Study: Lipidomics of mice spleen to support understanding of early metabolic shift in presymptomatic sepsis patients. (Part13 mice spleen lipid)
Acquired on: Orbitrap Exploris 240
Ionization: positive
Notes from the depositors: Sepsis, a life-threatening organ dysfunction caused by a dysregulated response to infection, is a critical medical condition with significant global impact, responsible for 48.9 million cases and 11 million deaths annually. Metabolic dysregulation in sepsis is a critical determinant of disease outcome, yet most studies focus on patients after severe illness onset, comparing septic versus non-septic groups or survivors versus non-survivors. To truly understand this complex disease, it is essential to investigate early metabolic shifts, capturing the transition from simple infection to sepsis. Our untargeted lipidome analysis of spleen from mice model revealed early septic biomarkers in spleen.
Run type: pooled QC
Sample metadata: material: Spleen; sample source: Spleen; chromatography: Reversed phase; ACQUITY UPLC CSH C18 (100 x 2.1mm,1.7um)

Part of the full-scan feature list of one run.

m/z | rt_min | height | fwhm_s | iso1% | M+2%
744.590 | 10.85 | 7.4e5 | 16 | 50 | -
1042.331 | 10.86 | 7.2e5 | 27 | - | -
1040.330 | 10.89 | 8.2e5 | 23 | - | -
1043.332 | 10.91 | 4.4e5 | 23 | - | -
823.641 | 10.92 | 1.3e6 | 14 | - | -
856.150 | 10.92 | 1.0e6 | 9 | - | -
862.251 | 10.94 | 2.9e6 | 11 | 79 | 72
822.637 | 10.95 | 2.4e6 | 15 | - | -
855.149 | 10.95 | 1.4e6 | 10 | - | -
857.148 | 10.95 | 9.8e5 | 10 | 56 | 32
876.267 | 10.95 | 9.4e5 | 10 | 86 | -
817.193 | 10.96 | 1.1e6 | 10 | 76 | 73
910.217 | 10.96 | 1.1e6 | 12 | - | -
911.218 | 10.96 | 9.8e5 | 11 | 81 | 46
634.541 | 10.98 | 1.4e6 | 9 | 38 | 12
639.496 | 10.98 | 6.7e5 | 11 | 49 | -
866.249 | 10.98 | 6.3e5 | 9 | - | -
1104.170 | 10.99 | 1.7e6 | 15 | 94 | 95
774.601 | 10.99 | 1.6e6 | 22 | 51 | 15
836.617 | 10.99 | 9.0e5 | 11 | 57 | -
742.573 | 10.99 | 6.4e5 | 13 | 49 | -
766.535 | 11.01 | 6.6e5 | 11 | - | -
655.470 | 11.02 | 7.2e5 | 9 | 33 | -
1133.201 | 11.02 | 7.0e5 | 12 | 93 | 58
1132.201 | 11.02 | 5.7e5 | 12 | - | -
878.245 | 11.05 | 3.4e6 | 11 | 81 | 71
794.607 | 11.05 | 8.5e5 | 12 | - | -
882.243 | 11.05 | 7.5e5 | 10 | 35 | -
1160.232 | 11.05 | 6.5e5 | 13 | 112 | -
801.161 | 11.06 | 4.3e5 | 10 | 75 | -
795.610 | 11.08 | 4.6e5 | 11 | - | -
774.540 | 11.09 | 6.4e5 | 12 | 52 | -
1180.187 | 11.12 | 5.9e5 | 11 | 83 | 48
1178.188 | 11.12 | 5.2e5 | 11 | - | -
798.541 | 11.12 | 4.2e5 | 12 | 57 | -
734.570 | 11.14 | 2.2e6 | 3 | 39 | -
760.586 | 11.14 | 1.8e6 | 3 | 44 | -
810.602 | 11.14 | 1.0e6 | 3 | 48 | -
782.570 | 11.14 | 8.9e5 | 3 | 48 | -
759.571 | 11.14 | 6.6e5 | 4 | - | -
1179.190 | 11.15 | 6.5e5 | 11 | - | -
670.188 | 11.17 | 4.7e6 | 10 | 65 | 48
774.253 | 11.17 | 4.3e6 | 11 | 70 | 61
996.237 | 11.17 | 6.8e5 | 10 | - | -
1024.269 | 11.18 | 5.5e5 | 10 | 96 | 61
720.295 | 11.18 | 5.3e5 | 9 | 58 | -
968.206 | 11.19 | 4.5e6 | 11 | 93 | 83
1050.206 | 11.20 | 1.1e6 | 26 | - | -
768.590 | 11.20 | 8.5e5 | 14 | 52 | 15
997.237 | 11.21 | 5.6e5 | 11 | - | -
1086.250 | 11.23 | 1.5e6 | 24 | 100 | 99
1065.133 | 11.23 | 7.5e5 | 22 | 83 | 96
1072.234 | 11.24 | 3.8e6 | 22 | 98 | 91
1100.266 | 11.25 | 4.0e6 | 24 | 102 | 104
825.619 | 11.32 | 5.8e5 | 12 | 27 | -
838.632 | 11.35 | 1.5e6 | 21 | 59 | 16
1148.306 | 11.35 | 1.3e6 | 11 | 113 | -
824.616 | 11.36 | 9.7e5 | 14 | - | -
779.578 | 11.36 | 9.6e5 | 20 | - | -
851.252 | 11.37 | 1.0e6 | 51 | 82 | 43
1222.325 | 11.40 | 1.0e6 | 15 | - | -
778.573 | 11.41 | 1.8e6 | 26 | - | -
862.251 | 11.44 | 3.1e6 | 12 | 81 | 69
1223.325 | 11.44 | 1.2e6 | 14 | 109 | -
876.267 | 11.44 | 7.3e5 | 12 | - | -
834.115 | 11.45 | 5.2e5 | 11 | 69 | 73
878.269 | 11.45 | 4.5e5 | 11 | 55 | -
858.148 | 11.46 | 1.2e6 | 11 | - | -
856.150 | 11.47 | 2.2e6 | 12 | - | -
817.193 | 11.48 | 2.2e6 | 11 | 73 | 70
859.147 | 11.49 | 6.8e5 | 11 | 49 | -
877.268 | 11.49 | 6.0e5 | 12 | - | -
890.282 | 11.49 | 4.2e5 | 11 | 67 | -
855.149 | 11.50 | 2.8e6 | 12 | - | -
857.148 | 11.50 | 1.9e6 | 12 | - | -
1059.257 | 11.56 | 1.9e6 | 13 | 98 | 64
1087.292 | 11.56 | 4.3e5 | 8 | 82 | -
1116.319 | 11.57 | 4.5e5 | 11 | 64 | 39
1058.256 | 11.59 | 1.8e6 | 13 | - | -
772.621 | 11.60 | 2.0e6 | 20 | 49 | -
878.245 | 11.60 | 5.8e5 | 9 | 79 | 64
797.625 | 11.62 | 2.2e6 | 15 | 29 | -
754.575 | 11.63 | 1.4e6 | 13 | 45 | 12
984.237 | 11.65 | 5.3e6 | 13 | 92 | 87
796.622 | 11.67 | 4.3e6 | 15 | - | -
1040.294 | 11.67 | 4.8e5 | 12 | 104 | 97
774.253 | 11.70 | 3.7e6 | 20 | 77 | 59
1012.266 | 11.71 | 6.2e5 | 13 | 99 | 93
1105.265 | 11.72 | 5.9e5 | 17 | 47 | 16
822.637 | 11.73 | 7.7e5 | 17 | 53 | 14
1105.173 | 11.74 | 7.8e5 | 17 | - | -
1107.170 | 11.74 | 5.3e5 | 16 | - | -
1106.171 | 11.78 | 7.8e5 | 17 | - | -
1065.133 | 11.78 | 5.1e5 | 20 | - | -
1100.266 | 11.79 | 2.9e6 | 18 | 108 | 102
1104.174 | 11.79 | 7.0e5 | 20 | - | -
664.458 | 11.79 | 6.2e5 | 15 | 23 | -
702.543 | 11.80 | 2.2e6 | 14 | 47 | 11
1086.249 | 11.80 | 1.1e6 | 19 | 88 | -
1148.306 | 11.80 | 6.4e5 | 12 | 114 | -
1090.247 | 11.80 | 4.2e5 | 18 | 55 | -
1050.208 | 11.81 | 8.0e5 | 17 | - | -
800.616 | 11.82 | 7.1e5 | 15 | 56 | 16
794.569 | 11.83 | 1.3e6 | 11 | 52 | 15
1088.249 | 11.83 | 9.2e5 | 20 | 66 | -
1066.134 | 11.83 | 5.5e5 | 19 | 90 | 58
1118.222 | 11.83 | 5.2e5 | 15 | 106 | 103
1072.234 | 11.84 | 2.3e6 | 20 | 93 | 87
770.569 | 11.89 | 2.3e6 | 13 | 52 | 15
780.590 | 11.90 | 6.5e5 | 16 | 55 | -
960.361 | 11.91 | 6.3e5 | 11 | 86 | 74
1137.254 | 11.95 | 1.2e6 | 13 | - | -
1134.254 | 11.96 | 1.6e6 | 12 | 110 | -
1191.317 | 11.97 | 1.1e6 | 11 | 104 | 68
1138.252 | 11.98 | 6.9e5 | 14 | 51 | 17
1162.291 | 11.98 | 6.8e5 | 12 | 113 | -
1190.316 | 12.01 | 1.0e6 | 12 | - | -
838.632 | 12.04 | 4.1e6 | 14 | 52 | 17
774.540 | 12.04 | 1.1e6 | 13 | 47 | -
1132.330 | 12.04 | 9.2e5 | 12 | 99 | 97
1076.272 | 12.06 | 9.1e5 | 12 | 108 | -
788.269 | 12.07 | 2.8e6 | 10 | 73 | 61
728.230 | 12.07 | 1.1e6 | 12 | 66 | 50
1135.330 | 12.07 | 6.0e5 | 12 | - | -
759.638 | 12.13 | 4.7e6 | 12 | 47 | 12
772.621 | 12.13 | 1.5e6 | 16 | 51 | 16
785.653 | 12.13 | 1.4e6 | 13 | 53 | 16
952.199 | 12.13 | 5.2e5 | 10 | 47 | -
949.199 | 12.14 | 8.5e5 | 11 | 85 | -
728.560 | 12.14 | 4.6e5 | 22 | - | -
1026.281 | 12.15 | 2.8e6 | 12 | 94 | 91
1005.166 | 12.17 | 2.9e6 | 11 | 93 | 99
1040.297 | 12.17 | 2.1e6 | 14 | 95 | 90
991.184 | 12.17 | 1.1e6 | 11 | 65 | 37
990.190 | 12.17 | 1.0e6 | 10 | - | -
989.184 | 12.17 | 8.3e5 | 10 | - | -
778.575 | 12.18 | 2.2e6 | 13 | 53 | -
936.270 | 12.18 | 8.8e5 | 10 | 92 | 70
951.199 | 12.18 | 7.6e5 | 10 | - | -
1011.250 | 12.18 | 6.9e5 | 12 | - | -
1010.250 | 12.18 | 5.5e5 | 12 | - | -
704.559 | 12.18 | 4.7e5 | 15 | 48 | -
1008.165 | 12.19 | 1.7e6 | 11 | 72 | -
784.582 | 12.21 | 5.5e5 | 13 | - | -
782.569 | 12.22 | 5.1e5 | 12 | - | -
964.302 | 12.24 | 6.8e5 | 12 | 74 | 88
1102.265 | 12.25 | 3.3e6 | 14 | 66 | 37
1086.249 | 12.25 | 9.5e5 | 12 | 105 | 90
1010.166 | 12.26 | 8.2e5 | 14 | 69 | -
1100.266 | 12.29 | 3.3e6 | 14 | 101 | -
765.610 | 12.29 | 4.9e5 | 12 | - | -
1072.234 | 12.30 | 2.3e6 | 12 | 99 | 98
689.200 | 12.30 | 1.2e6 | 11 | 35 | 10
1105.264 | 12.30 | 6.7e5 | 12 | - | -
1148.308 | 12.30 | 6.5e5 | 14 | - | -
1071.220 | 12.30 | 4.3e5 | 8 | - | -
1166.282 | 12.31 | 4.7e5 | 12 | 61 | -
612.219 | 12.32 | 1.2e6 | 12 | 35 | 18
1199.220 | 12.32 | 4.2e5 | 16 | 50 | -
740.266 | 12.33 | 2.4e6 | 11 | 73 | 59
1149.308 | 12.34 | 7.2e5 | 14 | 106 | -
610.221 | 12.36 | 2.7e6 | 12 | 63 | -
1163.286 | 12.36 | 1.6e6 | 11 | 93 | 52
1162.285 | 12.36 | 1.2e6 | 13 | - | -
1176.293 | 12.36 | 4.6e5 | 13 | 106 | 99
1134.254 | 12.37 | 3.7e6 | 12 | 106 | 109
1191.317 | 12.37 | 1.8e6 | 12 | 102 | 69
1190.316 | 12.37 | 1.5e6 | 13 | - | -
622.221 | 12.37 | 4.7e5 | 12 | - | -
224.128 | 12.38 | 8.8e5 | 148 | - | -
834.259 | 12.45 | 1.4e6 | 16 | - | -
836.258 | 12.45 | 1.1e6 | 16 | - | -
837.256 | 12.49 | 5.6e5 | 15 | 53 | -
835.259 | 12.51 | 1.2e6 | 14 | - | -
1010.326 | 12.52 | 1.3e6 | 10 | 99 | -
671.263 | 12.52 | 1.3e6 | 10 | - | -
1013.324 | 12.52 | 6.8e5 | 11 | - | -
938.284 | 12.55 | 2.3e6 | 10 | 87 | 88
672.260 | 12.55 | 6.0e5 | 9 | - | -
877.274 | 12.56 | 5.1e5 | 8 | - | -
933.324 | 12.57 | 1.3e6 | 14 | - | -
939.342 | 12.57 | 4.8e5 | 10 | - | -
832.241 | 12.57 | 4.3e5 | 11 | 69 | -
202.078 | 12.59 | 5.4e6 | 12 | - | -
815.213 | 12.59 | 2.7e6 | 12 | - | -
1072.235 | 12.59 | 2.0e6 | 10 | 80 | 80
919.309 | 12.59 | 1.5e6 | 10 | - | -
906.315 | 12.59 | 1.1e6 | 4 | 58 | 48
895.206 | 12.59 | 8.3e5 | 9 | - | -
285.010 | 12.59 | 7.6e5 | 13 | - | -
894.148 | 12.59 | 7.3e5 | 11 | - | -
810.598 | 12.59 | 6.7e5 | 26 | - | -
791.625 | 12.59 | 5.8e5 | 22 | - | -
709.517 | 12.59 | 5.0e5 | 7 | - | -
918.311 | 12.59 | 4.8e5 | 12 | - | -
1051.158 | 12.59 | 4.3e5 | 15 | 91 | -
817.214 | 12.60 | 2.2e6 | 9 | 46 | 21
299.062 | 12.60 | 1.7e6 | 12 | - | -
203.086 | 12.60 | 1.2e6 | 12 | - | -
356.070 | 12.60 | 7.8e5 | 10 | - | -
1028.176 | 12.60 | 5.0e5 | 12 | - | -
894.389 | 12.61 | 1.4e6 | 11 | - | -
916.229 | 12.61 | 8.7e5 | 10 | 56 | -
1086.246 | 12.61 | 8.2e5 | 14 | 93 | 85
1065.135 | 12.61 | 6.2e5 | 10 | 92 | 89
308.026 | 12.61 | 5.6e5 | 12 | - | -
814.679 | 12.61 | 5.3e5 | 13 | - | -
223.577 | 12.61 | 4.3e5 | 11 | - | -
223.328 | 12.61 | 4.2e5 | 12 | - | -
1100.266 | 12.62 | 4.2e6 | 10 | 95 | 95
934.346 | 12.62 | 3.6e6 | 11 | 79 | -
816.215 | 12.62 | 2.3e6 | 11 | - | -
952.361 | 12.62 | 2.0e6 | 10 | 41 | 18
359.028 | 12.62 | 1.4e6 | 12 | - | -
268.978 | 12.62 | 1.0e6 | 12 | - | -
894.446 | 12.62 | 7.1e5 | 13 | - | -
445.120 | 12.62 | 7.1e5 | 10 | - | -
1029.177 | 12.62 | 6.3e5 | 15 | - | -
223.078 | 12.62 | 6.3e5 | 12 | - | -
415.037 | 12.62 | 5.9e5 | 10 | - | -
429.089 | 12.62 | 5.9e5 | 11 | 38 | -
1050.156 | 12.62 | 4.6e5 | 8 | - | -
355.070 | 12.63 | 2.4e6 | 12 | - | -
754.575 | 12.63 | 2.2e6 | 12 | 55 | -
894.204 | 12.63 | 1.8e6 | 11 | - | -
728.558 | 12.63 | 1.3e6 | 13 | 49 | 20
1105.265 | 12.63 | 7.8e5 | 10 | 56 | -
225.043 | 12.63 | 4.6e5 | 8 | - | -
915.230 | 12.64 | 1.2e6 | 14 | - | -
203.081 | 12.64 | 6.9e5 | 11 | - | -
634.541 | 12.64 | 5.6e5 | 11 | 63 | -
878.275 | 12.64 | 5.4e5 | 10 | - | -
360.028 | 12.65 | 4.6e5 | 11 | - | -
639.496 | 12.65 | 4.5e5 | 8 | - | -
943.305 | 12.65 | 4.2e5 | 11 | - | -
833.652 | 12.66 | 6.6e5 | 12 | 43 | -
785.654 | 12.68 | 1.2e6 | 13 | 45 | -
966.301 | 12.69 | 4.2e6 | 11 | 60 | 32
964.301 | 12.73 | 5.1e6 | 11 | 85 | -
969.303 | 12.74 | 6.8e5 | 12 | - | -
936.270 | 12.76 | 7.6e5 | 7 | 88 | -
1011.252 | 12.79 | 1.3e6 | 14 | - | -
1010.252 | 12.79 | 1.2e6 | 14 | - | -
1018.265 | 12.79 | 8.0e5 | 12 | 34 | -
780.590 | 12.80 | 4.9e5 | 14 | - | -
1025.263 | 12.81 | 4.8e5 | 12 | - | -
991.183 | 12.82 | 2.0e6 | 11 | - | -
990.188 | 12.82 | 1.6e6 | 10 | - | -
989.184 | 12.82 | 1.3e6 | 7 | - | -
1010.168 | 12.82 | 5.8e5 | 13 | - | -
991.239 | 12.82 | 5.5e5 | 15 | - | -
818.279 | 12.86 | 6.1e6 | 12 | 73 | 61
990.238 | 12.86 | 2.2e6 | 23 | - | -
1017.265 | 12.86 | 1.9e6 | 14 | - | -
846.310 | 12.86 | 5.8e5 | 12 | - | -
951.199 | 12.87 | 4.4e5 | 12 | - | -
741.195 | 12.88 | 5.7e6 | 11 | 76 | 58
847.312 | 12.88 | 5.7e5 | 12 | 73 | 31
950.201 | 12.90 | 4.2e5 | 15 | - | -
949.199 | 12.95 | 5.1e5 | 15 | - | -
818.565 | 12.96 | 5.5e5 | 14 | - | -
668.263 | 13.00 | 1.4e6 | 10 | 53 | 41
1076.269 | 13.02 | 4.5e5 | 7 | 94 | -
548.540 | 13.03 | 7.2e5 | 8 | 41 | -
588.533 | 13.03 | 5.2e5 | 9 | 42 | -
566.551 | 13.04 | 1.1e6 | 9 | 49 | 13
838.633 | 13.05 | 1.2e6 | 9 | 61 | -
1010.325 | 13.05 | 1.1e6 | 11 | - | -
1005.167 | 13.06 | 4.5e6 | 7 | 95 | 92
967.211 | 13.06 | 3.0e6 | 6 | - | -
864.648 | 13.06 | 1.7e6 | 10 | 56 | 21
1011.326 | 13.06 | 1.2e6 | 11 | 70 | 39
991.186 | 13.07 | 4.1e6 | 6 | 60 | 36
989.187 | 13.07 | 3.5e6 | 6 | - | -
1026.283 | 13.09 | 6.0e6 | 7 | 99 | 92
990.192 | 13.09 | 3.8e6 | 6 | - | -
1016.265 | 13.09 | 3.8e6 | 7 | - | -
968.210 | 13.09 | 3.1e6 | 7 | - | -
877.161 | 13.09 | 1.1e6 | 6 | 85 | 79
985.371 | 13.09 | 4.3e5 | 6 | - | -
814.633 | 13.10 | 4.1e6 | 8 | 49 | 14
1073.235 | 13.10 | 3.3e6 | 5 | 85 | 53
1072.234 | 13.10 | 2.9e6 | 6 | - | -
1086.249 | 13.10 | 1.8e6 | 6 | 98 | 91
1065.133 | 13.10 | 9.0e5 | 5 | 95 | 109
1050.204 | 13.10 | 8.5e5 | 5 | - | -
1029.180 | 13.10 | 6.8e5 | 6 | 88 | 48
972.207 | 13.10 | 6.1e5 | 7 | 54 | -
730.575 | 13.10 | 5.2e5 | 6 | 67 | -
1152.304 | 13.10 | 4.9e5 | 5 | 41 | -
1104.172 | 13.10 | 4.9e5 | 5 | 91 | 81
1160.233 | 13.10 | 4.7e5 | 6 | 107 | -
1149.307 | 13.11 | 1.1e6 | 6 | 105 | -
1050.155 | 13.11 | 9.9e5 | 5 | 105 | 75
1148.308 | 13.11 | 9.3e5 | 6 | - | -
1042.227 | 13.11 | 7.6e5 | 5 | 75 | -
892.214 | 13.11 | 5.4e5 | 4 | 64 | -
1106.265 | 13.11 | 4.8e5 | 6 | - | -
720.555 | 13.11 | 4.7e5 | 5 | - | -
1119.223 | 13.12 | 1.7e6 | 6 | 86 | 61
1028.183 | 13.12 | 6.2e5 | 6 | - | -
1027.180 | 13.12 | 5.6e5 | 6 | - | -
1163.289 | 13.13 | 1.8e6 | 4 | 78 | 65
1162.292 | 13.13 | 1.5e6 | 5 | - | -
1118.224 | 13.13 | 1.5e6 | 6 | - | -
774.568 | 13.13 | 7.6e5 | 3 | - | -
969.310 | 13.13 | 5.9e5 | 5 | - | -
891.211 | 13.13 | 5.9e5 | 5 | - | -
1260.187 | 13.13 | 4.9e5 | 3 | - | -
822.602 | 13.13 | 4.8e5 | 3 | - | -
1063.253 | 13.13 | 4.7e5 | 6 | - | -
510.525 | 13.13 | 4.4e5 | 3 | - | -
1254.187 | 13.14 | 2.5e6 | 5 | 108 | -
1061.255 | 13.14 | 1.6e6 | 6 | - | -
953.264 | 13.14 | 1.1e6 | 3 | - | -
1222.325 | 13.14 | 1.0e6 | 4 | - | -
708.512 | 13.14 | 8.4e5 | 6 | - | -
1117.228 | 13.14 | 6.5e5 | 5 | - | -
838.255 | 13.14 | 5.6e5 | 3 | - | -
1283.215 | 13.14 | 5.4e5 | 3 | - | -
1133.271 | 13.14 | 5.2e5 | 3 | - | -
1296.233 | 13.14 | 4.5e5 | 3 | - | -
610.541 | 13.15 | 5.5e6 | 5 | - | -
834.257 | 13.15 | 4.2e6 | 4 | 79 | 76
1193.315 | 13.15 | 2.9e6 | 5 | 71 | 32
652.145 | 13.15 | 2.7e6 | 3 | - | -
1058.255 | 13.15 | 2.6e6 | 6 | - | -
615.496 | 13.15 | 2.3e6 | 5 | 43 | -
663.454 | 13.15 | 1.6e6 | 7 | 40 | -
1223.326 | 13.15 | 1.6e6 | 4 | 84 | 54
966.316 | 13.15 | 1.4e6 | 7 | 93 | -
631.470 | 13.15 | 1.3e6 | 3 | 39 | -
680.481 | 13.15 | 1.2e6 | 6 | - | -
1176.295 | 13.15 | 1.1e6 | 5 | 107 | 102
796.181 | 13.15 | 1.1e6 | 3 | - | -
871.311 | 13.15 | 1.0e6 | 3 | 60 | -
684.204 | 13.15 | 8.7e5 | 10 | 57 | -
804.286 | 13.15 | 7.9e5 | 3 | - | -
1190.315 | 13.16 | 4.2e6 | 8 | - | -
651.145 | 13.16 | 3.7e6 | 4 | - | -
1310.251 | 13.16 | 2.3e6 | 4 | 117 | -
653.144 | 13.16 | 2.0e6 | 3 | - | -
1199.221 | 13.17 | 2.2e6 | 3 | - | -
1113.334 | 13.18 | 6.5e6 | 6 | - | -
824.653 | 13.18 | 2.7e6 | 6 | - | -
1098.321 | 13.19 | 4.3e6 | 4 | - | -
1057.287 | 13.19 | 4.0e6 | 4 | - | -
268.082 | 13.19 | 3.7e6 | 5 | - | -
268.332 | 13.19 | 3.6e6 | 5 | - | -
1072.071 | 13.19 | 3.2e6 | 5 | - | -
268.822 | 13.19 | 2.4e6 | 4 | - | -
341.018 | 13.19 | 2.2e6 | 5 | - | -
268.072 | 13.19 | 2.0e6 | 5 | - | -
840.650 | 13.19 | 1.9e6 | 8 | - | -
723.535 | 13.19 | 1.3e6 | 7 | - | -
1075.502 | 13.20 | 4.8e6 | 5 | - | -
429.089 | 13.20 | 4.8e6 | 4 | 44 | -
268.581 | 13.20 | 3.5e6 | 4 | - | -
445.120 | 13.20 | 3.3e6 | 4 | - | -
308.026 | 13.20 | 3.3e6 | 5 | - | -
225.043 | 13.20 | 3.1e6 | 5 | - | -
268.830 | 13.20 | 3.0e6 | 4 | - | -
415.037 | 13.20 | 2.3e6 | 5 | - | -
268.451 | 13.20 | 2.1e6 | 4 | - | -
223.064 | 13.20 | 1.7e6 | 5 | - | -
371.101 | 13.21 | 4.1e6 | 4 | - | -
388.394 | 13.21 | 3.3e6 | 32 | - | -
281.051 | 13.21 | 1.9e6 | 5 | - | -
1026.283 | 13.24 | 4.2e6 | 7 | - | -
1006.167 | 13.24 | 2.2e6 | 4 | - | -
1005.167 | 13.24 | 1.7e6 | 7 | - | -
776.570 | 13.24 | 1.5e6 | 3 | - | -
360.363 | 13.24 | 1.3e6 | 19 | - | -
1027.283 | 13.25 | 4.9e6 | 8 | 99 | 47
876.303 | 13.25 | 3.7e6 | 3 | - | -
766.570 | 13.25 | 2.0e6 | 5 | - | -
624.236 | 13.26 | 5.7e6 | 3 | 56 | 36
641.512 | 13.26 | 5.4e6 | 3 | 41 | -
834.258 | 13.26 | 4.1e6 | 5 | - | -
878.304 | 13.26 | 3.9e6 | 3 | - | -
657.486 | 13.26 | 2.4e6 | 3 | - | -
1010.326 | 13.26 | 1.7e6 | 3 | - | -
850.669 | 13.26 | 1.1e6 | 4 | - | -
852.502 | 13.26 | 9.9e5 | 4 | - | -
835.258 | 13.27 | 3.5e6 | 5 | 74 | -
1011.325 | 13.27 | 1.9e6 | 3 | - | -
801.590 | 13.27 | 1.7e6 | 9 | - | -
1007.166 | 13.27 | 1.4e6 | 6 | 66 | -
1104.176 | 13.27 | 1.2e6 | 3 | - | -
810.598 | 13.27 | 1.1e6 | 8 | - | -
681.484 | 13.27 | 9.7e5 | 19 | - | -
1106.172 | 13.27 | 9.5e5 | 3 | 83 | -
892.660 | 13.27 | 9.4e5 | 7 | - | -
848.999 | 13.27 | 8.7e5 | 6 | - | -
1160.234 | 13.28 | 1.6e6 | 3 | 107 | -
790.584 | 13.28 | 1.3e6 | 7 | - | -
821.606 | 13.28 | 1.1e6 | 5 | - | -
808.594 | 13.28 | 9.9e5 | 9 | - | -
766.235 | 13.28 | 9.4e5 | 8 | - | -
792.467 | 13.28 | 9.3e5 | 6 | - | -
